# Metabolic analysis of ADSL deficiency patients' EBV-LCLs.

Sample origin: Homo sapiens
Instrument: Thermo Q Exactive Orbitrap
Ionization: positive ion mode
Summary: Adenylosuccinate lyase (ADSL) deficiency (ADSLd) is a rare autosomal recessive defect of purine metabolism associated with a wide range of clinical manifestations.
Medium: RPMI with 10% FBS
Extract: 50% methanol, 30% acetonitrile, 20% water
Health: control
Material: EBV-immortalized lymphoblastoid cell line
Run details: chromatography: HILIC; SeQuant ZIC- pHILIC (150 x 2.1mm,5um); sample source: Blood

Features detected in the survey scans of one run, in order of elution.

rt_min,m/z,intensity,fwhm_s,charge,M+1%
4.25,208.118,1.1e5,37,-,-
4.27,81.045,7.7e5,13,-,-
4.27,212.106,2.3e5,122,-,-
4.27,84.044,2.1e5,44,-,-
4.27,514.312,2.1e5,13,-,-
4.27,113.071,9.3e4,39,-,-
4.29,370.234,5.6e5,16,1,23
4.29,172.110,8.9e4,13,-,-
4.32,106.086,4.2e5,21,-,-
4.32,132.107,4.0e5,15,-,-
4.32,133.099,2.8e5,15,-,-
4.32,132.118,2.1e5,19,-,-
4.32,174.132,1.9e5,15,-,-
4.32,221.113,9.2e4,22,-,-
4.34,132.097,4.5e5,15,-,-
4.34,212.085,2.2e5,49,-,-
4.34,106.050,1.5e5,23,-,-
4.34,194.129,9.9e4,24,-,-
4.34,175.071,9.1e4,6,-,-
4.34,333.189,8.1e4,10,-,-
4.36,88.076,1.2e6,9,-,-
4.36,116.071,5.4e5,29,-,-
4.36,129.102,4.4e5,21,-,-
4.36,145.050,2.7e5,20,-,-
4.36,132.086,2.7e5,19,-,-
4.36,187.069,2.1e5,19,-,-
4.36,192.024,2.0e5,29,-,-
4.36,204.092,1.9e5,15,-,-
4.36,161.092,1.8e5,51,-,-
4.36,170.129,1.1e5,16,-,-
4.36,212.065,1.1e5,16,-,-
4.36,376.175,1.0e5,10,-,-
4.36,150.128,8.4e4,18,-,-
4.38,212.085,2.2e5,54,-,-
4.38,204.107,1.4e5,8,-,-
4.40,204.115,4.2e5,13,-,-
4.40,204.152,1.9e5,16,-,-
4.40,209.092,1.3e5,15,-,-
4.40,180.088,9.8e4,8,-,-
4.42,204.045,1.3e5,8,-,-
